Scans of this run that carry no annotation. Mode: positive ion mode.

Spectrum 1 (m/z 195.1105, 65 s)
100.0747 93
107.0479 304
109.0910 86
135.0447 999
154.9434 105
156.0460 88
158.9673 146
163.9580 95
176.9929 110
188.9692 89

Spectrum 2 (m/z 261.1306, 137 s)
84.0806 70
86.0619 65
125.0584 83
129.1037 68
188.9056 93
202.9543 101
213.9174 110
230.9300 76
259.0439 78
261.1305 999

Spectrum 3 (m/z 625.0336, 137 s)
477.9888 44
540.0067 128
558.0167 40
622.0291 999
623.0317 173

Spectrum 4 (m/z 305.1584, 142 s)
83.0487 92
84.0814 100
90.9475 92
164.9337 90
186.0485 90
205.1517 121
217.8468 88
234.9026 84
303.1707 98
305.1578 999

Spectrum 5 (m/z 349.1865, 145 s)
95.0853 95
120.0433 93
121.0672 110
136.0618 138
171.0002 108
196.0278 110
202.0158 108
271.1054 121
343.2136 110
349.1840 999

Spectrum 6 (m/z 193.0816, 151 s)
79.9817 114
80.9457 186
90.9498 122
95.0621 99
107.0484 696
108.0531 97
111.9878 152
135.0441 999
136.0467 137
169.9174 112

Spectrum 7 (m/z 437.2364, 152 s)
84.9572 100
112.0789 100
130.0495 72
182.0525 76
208.9538 78
222.9649 84
256.0855 80
361.1109 97
366.1908 84
437.2403 999

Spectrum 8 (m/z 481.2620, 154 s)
112.0859 174
123.0322 105
126.0688 160
133.9695 122
171.0797 107
354.2406 138
388.2397 129
403.0380 107
479.2450 124
481.2629 999

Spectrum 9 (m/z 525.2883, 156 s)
129.1001 79
210.1207 61
212.0436 59
257.1543 62
301.1510 75
305.0536 75
321.1106 61
332.9825 61
360.9572 104
525.2863 999

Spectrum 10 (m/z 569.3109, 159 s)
84.0473 94
284.1320 101
385.1582 90
395.3878 98
416.2129 101
421.7788 90
445.8765 96
459.5516 90
540.0073 90
569.3118 999

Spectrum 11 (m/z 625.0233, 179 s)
477.9893 47
540.0054 112
558.0191 44
622.0284 999
623.0313 165

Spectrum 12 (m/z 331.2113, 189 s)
84.0810 110
144.0101 115
197.0171 115
199.8925 117
213.9309 105
244.9502 103
272.9286 126
285.0622 112
293.6985 124
331.2088 999

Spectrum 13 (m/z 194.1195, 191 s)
82.9342 55
91.0548 66
95.0481 52
99.0645 66
103.9570 63
107.0489 865
134.9339 56
135.0440 999
151.0393 66
194.1194 122

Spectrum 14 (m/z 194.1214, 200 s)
98.0591 43
102.9470 51
107.0503 461
108.0545 92
122.0149 57
135.0448 999
136.0477 101
159.0387 83
169.0285 58

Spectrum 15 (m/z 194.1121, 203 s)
82.9406 101
85.9431 83
92.8999 83
107.0494 999
108.0541 93
135.0439 755
136.9223 73
137.0464 73
169.0218 85
174.8773 61

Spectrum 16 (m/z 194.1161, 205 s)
98.0639 101
107.0485 718
110.9776 78
118.9453 74
120.0846 94
135.0439 999
135.0969 76
136.0480 138
152.9478 72
170.9216 83

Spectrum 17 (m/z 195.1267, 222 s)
95.0605 47
98.0614 61
103.0532 59
107.0497 406
135.0444 999
136.0435 59
136.9275 57
145.9292 67
154.0280 67
171.0565 96

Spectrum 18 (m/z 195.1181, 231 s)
77.0418 88
83.0138 49
98.0611 104
98.9752 41
107.0491 270
135.0442 999
147.9598 76
150.0760 46
171.9631 50
188.9250 49

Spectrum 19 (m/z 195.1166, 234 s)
84.9608 177
91.0539 155
107.0490 270
108.0523 226
125.0197 96
131.0889 85
135.0438 999
136.0451 89
177.0700 92
182.0478 104

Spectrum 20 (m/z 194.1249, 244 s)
107.0504 145
115.0743 68
135.0437 999
135.0917 74
136.0432 59
137.9409 61
140.9510 53
153.1405 112
160.9684 55
166.9221 58

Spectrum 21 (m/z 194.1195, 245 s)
77.0407 100
85.9452 53
107.0500 459
108.0526 53
125.9677 104
135.0438 999
135.0872 90
154.1308 90
185.0697 76
194.1155 121

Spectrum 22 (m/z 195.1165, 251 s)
79.0538 173
98.0591 278
107.0488 624
108.0529 123
120.9519 106
131.9513 120
135.0426 999
135.0819 113
136.0460 173
154.0725 111

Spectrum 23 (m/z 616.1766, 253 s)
121.9824 432
124.0011 390
239.1160 406
303.0814 398
399.8810 525
477.9905 863
497.0038 669
540.0098 719
557.1668 423
616.1748 999

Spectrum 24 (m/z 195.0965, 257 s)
84.9610 108
103.9727 98
107.0505 315
117.0710 98
123.0949 173
135.0442 999
136.0450 203
154.0734 100
167.0071 106
189.0410 100

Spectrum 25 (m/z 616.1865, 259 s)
158.9609 282
274.9395 291
352.9490 327
455.9979 466
475.9948 336
477.9915 394
540.0103 999
557.1603 479
558.0194 461
616.1824 771

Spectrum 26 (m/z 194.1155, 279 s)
79.0565 99
84.9402 88
84.9604 86
107.0492 871
108.9293 49
111.9493 117
135.0445 999
135.8930 68
149.0785 73
177.0063 73

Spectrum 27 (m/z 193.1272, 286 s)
107.0495 765
118.9150 86
135.0435 999
137.0530 105
145.0172 103
147.9581 65
148.9746 117
155.0424 75
169.9476 68
184.0047 98

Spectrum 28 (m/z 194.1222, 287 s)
77.0371 54
92.9667 46
97.9912 81
107.0488 719
108.0524 68
135.0435 999
136.0477 117
150.0297 78
150.9204 41
188.9328 57

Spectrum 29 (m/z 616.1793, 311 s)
91.0532 80
128.9553 95
158.9097 90
290.9261 80
457.9871 95
540.0017 148
557.1614 301
558.1594 242
614.1868 89
616.1766 999

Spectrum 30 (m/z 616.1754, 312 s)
278.9006 66
331.9543 72
393.9619 82
475.9970 68
486.8727 58
540.0024 196
557.1622 301
558.1465 143
559.1966 72
616.1736 999

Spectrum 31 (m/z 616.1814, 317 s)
263.9485 88
413.9709 108
444.8378 106
499.1639 85
540.0048 350
543.1516 89
557.1620 838
558.1682 698
614.1786 120
616.1766 999

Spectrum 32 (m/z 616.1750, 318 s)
222.9209 92
351.9680 101
393.9649 170
478.0090 108
540.0140 119
557.1182 124
557.1625 897
558.1679 345
614.1849 130
616.1739 999

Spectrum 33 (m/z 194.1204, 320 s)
77.0375 49
107.0486 673
111.9256 51
116.0027 48
135.0440 999
136.0468 106
141.0233 47
154.0637 53
156.0236 59
194.1177 150

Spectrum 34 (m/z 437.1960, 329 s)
111.0443 93
111.9775 121
132.9863 95
158.9262 78
175.0271 80
195.0460 86
270.1897 130
367.3655 121
393.9748 93
437.1988 999

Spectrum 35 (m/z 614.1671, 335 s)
260.9968 107
272.9163 136
276.9717 99
282.8834 99
282.9268 116
308.2319 114
394.9083 101
498.1464 120
557.1641 999
558.1654 278

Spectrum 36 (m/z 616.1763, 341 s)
84.0844 80
284.1709 94
455.9923 90
540.0071 102
557.1628 472
558.1570 208
559.1554 171
572.1490 106
614.1675 184
616.1796 999

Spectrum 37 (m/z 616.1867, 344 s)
211.1080 76
248.9941 75
415.9773 113
455.9863 123
540.0112 224
555.1493 104
557.1700 999
558.0164 222
558.1848 274
559.1702 97

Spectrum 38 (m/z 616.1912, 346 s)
128.9540 293
331.9526 200
351.9671 216
415.9706 271
540.0108 261
557.1660 999
558.0067 222
558.1718 200
572.1496 335
614.1772 251

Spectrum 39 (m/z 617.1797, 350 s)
331.9545 245
393.9754 290
413.9765 233
455.9879 230
476.0042 320
477.9872 254
540.0051 999
557.1661 432
558.0190 461
617.1795 231

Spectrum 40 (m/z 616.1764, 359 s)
140.0694 57
245.9360 75
269.9532 57
287.9408 57
475.9963 75
540.0098 153
557.1640 613
558.1669 170
559.1785 101
616.1766 999

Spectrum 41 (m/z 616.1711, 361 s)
128.9534 89
393.9798 85
486.1458 76
498.1408 85
539.9882 130
555.1718 89
557.1674 656
558.1567 188
559.1482 77
616.1760 999

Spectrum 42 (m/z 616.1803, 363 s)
175.0379 48
200.9544 83
298.9102 49
415.0202 46
540.0032 84
555.1840 53
557.1670 382
558.1577 182
614.1780 101
616.1786 999

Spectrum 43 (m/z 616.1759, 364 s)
128.9525 88
333.9570 63
393.9723 69
540.0079 102
555.1771 96
557.1633 566
558.0101 120
558.1729 257
572.1572 68
616.1744 999

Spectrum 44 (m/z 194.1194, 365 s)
79.0547 57
98.0576 71
107.0492 999
133.0662 62
135.0441 981
136.0504 166
143.0361 60
153.0639 62
163.0400 57
177.1018 59

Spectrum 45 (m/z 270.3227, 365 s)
102.1292 730
167.9863 149
186.2239 999
187.2260 234
235.0663 290
254.2526 347
259.1001 234

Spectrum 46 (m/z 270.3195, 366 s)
80.0550 167
184.2076 315
186.2209 999
191.0581 381
263.1010 238

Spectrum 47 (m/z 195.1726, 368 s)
91.0559 40
107.0477 288
108.0524 63
135.0433 999
136.0478 86
137.0169 40
139.1187 67
151.0600 95
154.0755 61

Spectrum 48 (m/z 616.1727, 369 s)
128.9559 86
477.9841 95
543.1611 63
555.1619 61
556.1561 66
557.1636 639
558.1675 153
572.1424 67
614.1802 84
616.1776 999

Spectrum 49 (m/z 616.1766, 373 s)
128.9497 55
226.9488 47
238.9260 43
540.0049 81
555.1626 72
556.1713 64
557.1677 727
558.1688 186
614.1805 80
616.1773 999

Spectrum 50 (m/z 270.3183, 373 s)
83.0852 88
102.1256 67
113.1025 84
116.9734 86
184.2113 65
185.2129 88
186.2199 318
192.9764 105
203.0292 107
270.3185 999

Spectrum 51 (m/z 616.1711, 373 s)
90.9802 94
128.9509 95
498.1584 109
540.0054 142
543.1561 126
557.1605 999
557.9855 88
558.1704 400
559.1590 165
614.1708 195

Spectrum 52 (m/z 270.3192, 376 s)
91.0588 63
98.0424 93
115.0541 63
155.0822 57
186.2210 223
187.2258 103
188.2265 110
222.1331 63
254.2431 82
270.3188 999

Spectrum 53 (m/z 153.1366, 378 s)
95.0542 75
96.0816 121
109.1011 70
110.0609 65
123.0975 87
126.1094 88
128.0506 85
138.0811 104
151.1257 87
153.1382 999

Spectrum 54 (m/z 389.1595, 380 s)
91.0535 299
211.0250 477
229.0350 756
247.0455 999
248.0435 314
269.0484 167
287.0543 436
305.0645 299
323.0800 963
324.0847 238

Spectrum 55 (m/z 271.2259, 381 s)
95.0877 533
135.0031 959
137.0945 626
184.2063 453
186.2210 999
187.2328 706
244.1597 280
254.2533 546

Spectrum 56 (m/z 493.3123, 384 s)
83.0082 18
112.0500 27
113.0518 17
142.0593 31
162.0475 17
169.0802 17
184.8899 44
319.1417 17
381.1892 27
493.3133 999

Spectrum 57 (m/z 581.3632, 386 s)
82.9460 72
107.9733 94
109.1416 59
128.9551 143
177.0474 60
226.9534 115
318.8948 60
397.1954 70
558.0296 57
581.3653 999

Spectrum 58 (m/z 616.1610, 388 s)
90.9760 97
200.9535 115
415.9916 62
540.0078 100
544.1542 64
557.1642 999
558.0190 99
558.1640 378
559.1658 88
614.1768 105

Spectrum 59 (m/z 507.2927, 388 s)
90.9770 80
99.0793 61
120.0811 55
184.8935 154
215.0941 101
260.8709 57
269.0118 52
283.0446 71
403.2489 123
507.2932 999

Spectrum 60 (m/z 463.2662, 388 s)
84.0830 106
113.1328 86
128.9510 112
149.0425 73
165.0897 82
185.8887 77
225.0432 73
359.0431 79
374.2081 73
463.2612 999

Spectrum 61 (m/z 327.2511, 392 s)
137.1342 103
201.1627 55
209.1134 42
220.1736 55
250.0587 78
256.9413 91
284.1573 67
324.8588 55
327.2466 999

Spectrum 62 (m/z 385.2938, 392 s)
149.0477 81
167.0554 82
207.0323 227
223.0639 316
225.0438 783
227.0284 47
281.0519 116
283.0289 75
299.0616 217
385.2928 999

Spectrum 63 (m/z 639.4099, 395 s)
96.0569 105
200.9560 228
227.8721 103
253.8689 103
299.0636 151
318.2149 90
527.8416 96
597.9973 92
604.8941 88
639.4130 999

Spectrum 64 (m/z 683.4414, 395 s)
90.9749 75
132.9856 99
230.9620 82
345.2449 101
355.2522 89
548.1247 73
647.4368 80
656.1625 130
657.1707 124
683.4358 999

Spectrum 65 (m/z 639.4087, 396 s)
176.0468 58
283.2574 64
342.2664 69
382.1852 71
392.8184 65
419.2210 68
568.9808 64
607.3815 72
637.3918 91
639.4078 999

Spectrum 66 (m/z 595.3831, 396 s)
90.9761 129
131.0839 90
156.9501 96
184.8886 206
216.9432 90
252.8791 241
469.2788 108
506.3492 88
552.2580 94
595.3832 999

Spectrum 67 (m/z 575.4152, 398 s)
134.0937 82
254.9491 110
310.9314 78
365.1187 92
392.1371 84
415.2947 114
437.1901 100
559.1102 92
573.1807 90
575.4142 999

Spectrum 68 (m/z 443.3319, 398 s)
133.0796 70
184.8883 100
287.1615 65
311.2989 65
335.1309 64
385.2983 92
401.2828 62
418.2730 62
441.3177 84
443.3369 999

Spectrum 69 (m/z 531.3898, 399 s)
207.0710 20
227.9598 26
255.2388 31
283.2618 19
330.9129 22
403.1256 19
456.7264 20
520.2855 30
529.3702 19
531.3853 999

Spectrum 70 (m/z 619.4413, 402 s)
393.9680 189
455.9861 155
475.9922 148
477.9904 184
540.0054 999
557.1642 277
558.0169 211
616.1810 602
617.1810 468
619.4395 672

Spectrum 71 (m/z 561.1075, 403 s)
164.1121 874
184.8886 999
246.1002 817
263.1342 443
277.2100 431
303.1466 545
311.2567 454
422.3311 590
427.2411 488
558.1810 500

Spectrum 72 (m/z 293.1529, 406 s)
90.9769 999
124.0190 85
137.0707 98
143.0479 113
180.9588 113

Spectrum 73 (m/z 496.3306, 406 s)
84.0547 80
87.0572 87
90.9756 490
158.9635 999
167.9924 87
226.9506 877
232.9547 105
358.1542 107
493.3094 105
496.3309 762

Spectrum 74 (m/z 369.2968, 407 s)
184.8884 119
186.1314 78
224.2016 124
238.1180 66
268.9898 87
286.2524 124
302.8543 53
305.1172 94
325.0783 78
369.2950 999

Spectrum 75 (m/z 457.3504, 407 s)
123.1137 106
135.0856 95
150.0822 86
154.0233 84
180.1745 88
186.8883 80
240.2289 88
402.2346 80
439.2810 82
457.3495 999

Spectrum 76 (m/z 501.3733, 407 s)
90.9764 579
109.1034 70
158.9648 311
184.8865 241
200.9511 68
226.9548 88
252.8738 76
455.2234 104
499.3597 57
501.3746 999

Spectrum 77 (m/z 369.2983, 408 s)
91.0572 102
163.0342 97
183.0653 83
184.8884 240
207.0304 108
252.8771 83
267.0166 85
288.0498 120
367.2405 110
369.2982 999

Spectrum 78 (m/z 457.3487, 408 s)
82.9446 51
109.1009 62
175.0371 62
184.8861 206
213.1958 52
252.8749 51
265.0175 46
320.8658 47
409.2252 56
457.3462 999

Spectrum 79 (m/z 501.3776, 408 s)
90.9764 589
128.9510 134
158.9659 393
184.8894 291
226.9566 121
247.1262 87
250.8949 111
252.8864 125
499.3531 183
501.3788 999

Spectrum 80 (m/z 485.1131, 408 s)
90.9771 20
113.9922 15
128.9521 21
135.0449 19
200.2104 18
223.0646 20
282.0630 15
301.0523 16
343.2291 15
485.1119 999

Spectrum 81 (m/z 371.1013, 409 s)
91.0580 288
128.9565 141
184.0733 134
267.0050 149
268.9774 177
270.9723 192
281.0509 252
285.0089 648
369.2595 139
369.2989 999

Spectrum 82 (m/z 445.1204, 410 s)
90.9750 78
128.9535 164
161.0558 66
167.0582 114
191.0702 74
317.1312 92
341.0143 110
361.1701 70
377.2520 97
443.3340 999

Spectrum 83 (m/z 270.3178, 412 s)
82.1029 83
83.0815 28
102.1270 130
114.1238 29
186.2213 361
208.1728 39
211.0523 30
211.0995 32
251.1227 29
270.3159 999

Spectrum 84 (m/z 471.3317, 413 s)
128.9533 90
146.9729 117
196.9152 109
197.9477 119
200.9510 117
212.2331 112
240.2337 168
284.0515 97
469.3134 109
471.3277 999

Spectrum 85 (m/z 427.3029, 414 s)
83.0594 217
90.9764 999
109.0659 130
158.9639 433
183.1967 138
211.1934 130
226.9507 190
355.2316 145
425.3036 150
427.3006 815

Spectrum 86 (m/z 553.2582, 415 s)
82.9468 46
90.9745 118
158.9610 126
216.9254 174
251.1596 48
283.2577 45
547.2265 56
550.6300 95
551.6298 56
553.2523 999

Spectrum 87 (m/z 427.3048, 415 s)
90.9760 701
158.9643 999
167.1028 110
184.8847 108
189.0101 84
226.9595 138
281.1585 81
301.1393 172
360.9851 93
427.3036 963

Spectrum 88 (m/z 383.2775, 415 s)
129.0473 58
175.9107 58
184.8950 81
217.0461 64
225.1495 56
227.0922 90
279.0689 41
293.0735 48
315.1261 73
383.2730 999

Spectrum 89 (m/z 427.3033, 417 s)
90.9766 746
158.9633 999
184.8949 95
189.9784 114
226.9514 272
242.8491 112
301.1423 156
407.1816 93
425.2851 501
425.3256 97

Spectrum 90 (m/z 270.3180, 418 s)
83.0836 24
95.0468 24
102.1273 48
112.1096 22
186.2231 158
211.1193 28
228.1108 26
254.2573 43
256.2682 22
270.3151 999

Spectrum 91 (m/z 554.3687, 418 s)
197.0683 128
216.9217 381
226.9524 209
284.2549 130
305.2419 128
312.2886 112
485.1159 235
510.3097 128
552.3620 117
554.3699 999

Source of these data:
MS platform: maXis
Sample: run type: blank; method: polar C18 reverse phase, positive ESI, maXis Q-ToF
Data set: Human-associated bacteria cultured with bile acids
